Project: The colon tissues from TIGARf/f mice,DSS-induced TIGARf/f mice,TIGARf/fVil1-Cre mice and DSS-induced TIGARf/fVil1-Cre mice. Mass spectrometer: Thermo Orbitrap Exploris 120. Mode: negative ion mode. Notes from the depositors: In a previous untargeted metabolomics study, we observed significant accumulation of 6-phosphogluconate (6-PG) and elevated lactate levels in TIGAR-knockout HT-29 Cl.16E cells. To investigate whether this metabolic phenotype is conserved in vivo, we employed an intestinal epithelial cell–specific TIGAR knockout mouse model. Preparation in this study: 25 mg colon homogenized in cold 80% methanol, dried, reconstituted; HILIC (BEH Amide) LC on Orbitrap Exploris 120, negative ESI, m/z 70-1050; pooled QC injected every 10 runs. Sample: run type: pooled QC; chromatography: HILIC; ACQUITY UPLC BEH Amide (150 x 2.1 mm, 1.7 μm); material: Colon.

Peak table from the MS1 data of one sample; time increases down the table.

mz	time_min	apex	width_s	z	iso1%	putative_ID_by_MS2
825.5756	3.06	6.8e5	4	-	-
818.5381	3.06	5.9e5	7	-	-
812.5441	3.07	7.9e5	4	1	53
828.5709	3.08	2.6e5	4	1	52
817.5337	3.09	5.8e5	9	-	-
814.5597	3.10	2.3e6	4	1	49	C42H78NO8P [M+CH3COO]-
896.5628	3.10	3.7e5	4	1	52
772.5279	3.10	3.3e5	4	-	-
797.5449	3.10	3.2e5	4	1	44
790.5141	3.10	3.0e5	4	-	-
816.5751	3.11	6.1e6	4	1	47
819.5493	3.11	1.5e6	4	1	47
898.5785	3.11	9.3e5	4	1	48
792.5296	3.11	7.6e5	4	1	79
799.5602	3.11	6.7e5	4	1	42
901.5524	3.11	2.5e5	5	1	59
748.5273	3.12	6.5e5	4	1	46
791.5186	3.12	3.0e5	6	-	-
802.5567	3.12	2.9e5	4	1	55
746.5128	3.13	7.8e5	4	1	44
790.5597	3.14	1.8e6	4	1	45
788.5448	3.14	1.1e6	4	1	46	PC 32:2, C40H76NO8P [M+CH3COO]-
872.5629	3.14	3.0e5	4	1	44
722.5130	3.16	7.3e5	4	1	45	C41H74NO7P [M-H]-
762.5301	3.18	3.8e5	4	1	47
764.5224	3.21	2.7e5	3	1	42
762.5073	3.23	3.5e5	3	1	46
766.5403	3.23	3.0e5	4	1	44
403.0103	3.28	3.2e5	4	1	12
445.9589	3.29	1.1e6	2	1	19
535.0333	3.29	1.0e6	2	1	17
418.9398	3.29	9.6e5	2	-	-
419.9378	3.29	8.3e5	2	-	-
420.9359	3.29	7.8e5	2	-	-
721.0409	3.29	6.0e5	2	1	22
546.9893	3.29	5.1e5	2	1	56
529.0167	3.29	4.6e5	2	1	18
427.9862	3.29	4.1e5	3	1	8
620.0109	3.29	4.1e5	3	1	16
715.0252	3.29	3.8e5	2	1	21
425.0118	3.29	3.7e5	3	1	11
421.9346	3.29	3.7e5	2	-	-
699.0594	3.29	3.2e5	2	1	21
613.9939	3.29	2.9e5	2	1	17
737.0155	3.29	2.7e5	2	1	19
555.2726	3.59	2.8e5	2	1	32
428.0864	3.61	3.6e5	3	1	16
418.0962	3.61	2.9e5	3	1	16
552.2730	3.62	5.8e5	4	1	32
528.2730	3.64	1.5e6	4	1	30	C26H43NO8P-
759.5654	3.64	2.7e5	4	1	45	C41H80N2O8P-
506.2886	3.65	4.0e5	4	1	24
407.2798	3.67	8.4e5	4	1	27
483.2726	3.67	3.6e5	2	1	23
761.5806	3.67	3.2e5	4	1	45
825.4696	3.75	5.7e5	4	1	35
737.5178	3.76	3.0e7	3	1	44
677.4958	3.76	9.0e5	4	1	46
759.4205	3.76	5.0e5	3	1	33
763.5076	3.76	4.6e5	3	1	39
723.5028	3.76	4.3e5	3	1	51
819.5237	3.76	3.8e5	3	1	62
798.4490	3.76	3.4e5	4	1	43
740.4920	3.77	9.2e7	4	1	42
713.4733	3.77	6.5e7	4	1	42
801.4796	3.77	4.1e6	4	1	46
720.5023	3.77	3.0e6	3	1	43
565.3619	3.77	6.1e5	4	-	-
602.3459	3.77	5.0e5	4	1	31
757.4221	3.77	4.5e5	4	1	40
585.3527	3.77	3.4e5	3	1	36
795.4324	3.77	2.9e5	4	1	56
664.3807	3.77	2.5e5	3	-	-
580.3618	3.78	1.3e6	4	1	38
538.3512	3.78	6.5e5	4	-	-	C26H53NO8P-
584.3833	3.78	5.5e5	3	-	-
791.4889	3.78	2.9e5	4	1	46
641.0906	3.78	2.8e5	116	-	-
813.5346	3.79	5.1e5	2	1	59
658.3945	3.79	2.6e5	2	1	41
610.4083	3.80	3.6e5	3	1	30
578.3461	3.81	1.3e6	3	1	31
554.3461	3.82	1.2e7	3	1	29	C26H53NO9P-
480.3090	3.82	1.4e6	3	1	24	C23H47NO7P-
537.3307	3.82	8.8e5	3	1	24
608.3932	3.82	7.0e5	3	1	33	C30H59NO9P-
557.3204	3.82	5.4e5	3	-	-
636.3488	3.82	4.0e5	3	-	-
626.3460	3.83	1.1e6	3	1	34
596.3933	3.83	4.1e5	3	1	29	C29H59NO9P-
664.3802	3.84	1.8e6	3	1	28
606.3776	3.84	5.1e5	3	1	33	C30H57NO9P-
746.3833	3.84	3.0e5	3	1	29
582.3773	3.85	5.1e7	3	1	31	C28H57NO9P-
508.3404	3.85	4.4e6	3	1	31
565.3621	3.85	3.8e6	3	1	31
602.3461	3.85	3.0e6	3	1	32
585.3516	3.85	1.8e6	3	1	27
558.3332	3.85	1.4e6	3	1	26
604.3612	3.85	7.7e5	3	1	30
740.3691	3.85	6.3e5	3	1	39
640.3361	3.85	3.1e5	3	1	31
580.3618	3.86	8.8e6	3	1	31
568.3618	3.86	2.4e6	3	1	31
506.3249	3.86	7.9e5	3	1	28
563.3465	3.86	6.7e5	3	1	28
583.3361	3.86	3.8e5	2	1	24
662.3645	3.86	3.2e5	3	1	33
556.3178	3.86	2.7e5	2	-	-
578.3460	3.88	9.2e6	3	1	30
504.3090	3.88	8.7e5	3	1	28	C25H47NO7P-
464.3144	3.88	6.8e5	3	1	29	C23H47NO6P-
660.3482	3.88	2.9e5	3	1	40
581.3213	3.88	2.8e5	3	-	-
561.3308	3.89	6.6e5	3	1	31
582.3419	3.89	4.2e5	2	-	-
407.2794	3.89	2.5e5	3	1	23
554.3460	3.90	8.5e7	3	1	30	C26H53NO9P-
480.3090	3.90	1.1e7	4	1	25
537.3307	3.90	8.3e6	3	1	27
636.3489	3.90	2.6e6	4	1	31
557.3203	3.90	2.6e6	4	1	30
462.2985	3.90	2.2e6	4	1	24	C23H46NO6P [M-H]-
530.3014	3.90	2.2e6	3	1	29
1049.6782	3.90	1.4e6	3	-	-
712.3349	3.90	1.0e6	4	1	36
566.3828	3.90	5.8e5	2	1	29
1025.6330	3.90	3.8e5	3	1	59
718.3518	3.90	3.4e5	4	1	44
652.3235	3.90	3.4e5	4	1	33
612.3049	3.90	3.4e5	4	1	33
756.4863	3.90	2.8e5	3	1	34
1032.6631	3.90	2.6e5	2	1	69
794.3373	3.90	2.6e5	4	1	36
639.3246	3.90	2.5e5	4	1	35
729.4700	3.90	2.4e5	3	1	42
540.3303	3.91	2.0e6	5	1	31
524.2777	3.91	2.7e5	3	1	34
552.3305	3.92	1.6e6	3	1	30
500.2779	3.92	5.1e5	4	1	31
513.3109	3.92	4.8e5	3	1	32
460.2826	3.92	2.7e5	3	1	29
754.4718	3.92	2.5e5	5	1	48
436.2828	3.93	3.2e6	3	1	23	C21H43NO6P-
478.2934	3.93	6.1e5	3	1	23
540.3667	3.94	9.9e5	3	1	28
526.3151	3.96	1.2e6	3	1	28
452.2779	3.98	6.1e5	3	1	24
524.2781	3.99	1.3e6	3	1	30	LPE 22:6, C27H44NO7P [M-H]-
885.5485	4.00	7.9e5	3	1	48
883.5332	4.00	4.5e5	3	1	47	C47H81O13P [M-H]-
480.3092	4.01	5.0e6	2	1	26
500.2779	4.01	3.1e6	3	1	28
502.2945	4.01	3.5e5	3	1	27
741.1458	4.01	3.2e5	3	1	44
857.5178	4.02	6.2e5	3	1	52
478.2936	4.03	3.6e6	3	1	26
859.5318	4.04	3.0e5	3	1	51
476.2780	4.06	6.2e5	3	1	26	LPE 18:2, C23H44NO7P [M-H]-
598.3727	4.07	3.5e5	2	1	31	C28H57NO10P-
464.3143	4.07	3.2e5	3	1	25
452.2779	4.07	4.2e6	3	1	23
450.2623	4.09	4.3e5	3	1	23	LPE 16:1, C21H42NO7P [M-H]-
939.6414	4.10	2.0e6	3	1	56
963.6856	4.10	1.7e6	3	1	58
966.6592	4.10	1.5e6	3	1	57
438.2986	4.10	4.4e5	2	1	23
570.3414	4.12	3.3e5	3	1	31
407.2801	4.18	3.8e5	2	1	26
407.2801	4.28	2.9e5	2	1	27
549.1041	4.32	5.5e5	2	1	30	C28H21O12-
524.2994	4.68	5.3e5	2	1	27
409.3107	5.28	1.1e6	21	1	31
531.3510	5.47	3.2e5	3	1	29
757.5188	5.55	4.5e5	2	1	42
754.5444	5.57	7.0e5	2	1	44
495.3799	5.57	2.5e5	2	1	32
450.9213	5.60	2.4e7	3	1	11
646.8754	5.60	1.7e7	3	1	16
548.8985	5.60	1.5e7	3	1	13
744.8523	5.60	1.1e7	3	1	18
842.8288	5.60	7.0e6	3	1	19
1038.7832	5.60	2.1e6	3	1	34
846.8266	5.60	1.2e6	3	1	15
552.8954	5.60	8.4e5	3	1	12
454.9171	5.60	7.6e5	3	1	11
686.8106	5.60	7.0e5	4	1	18
1042.7807	5.60	5.3e5	3	1	29
632.8602	5.60	5.0e5	3	-	-
436.9057	5.60	4.9e5	3	-	-
588.8338	5.60	4.7e5	4	1	14
1022.8106	5.60	4.1e5	4	1	19
730.8365	5.60	3.2e5	3	1	16
940.8058	5.61	4.0e6	3	1	24
434.9474	5.61	2.6e6	5	1	13
630.9015	5.61	2.3e6	4	1	15
532.9246	5.61	1.8e6	5	1	14
728.8784	5.61	1.7e6	4	1	18
650.8726	5.61	1.5e6	3	1	15
748.8497	5.61	1.4e6	3	1	16
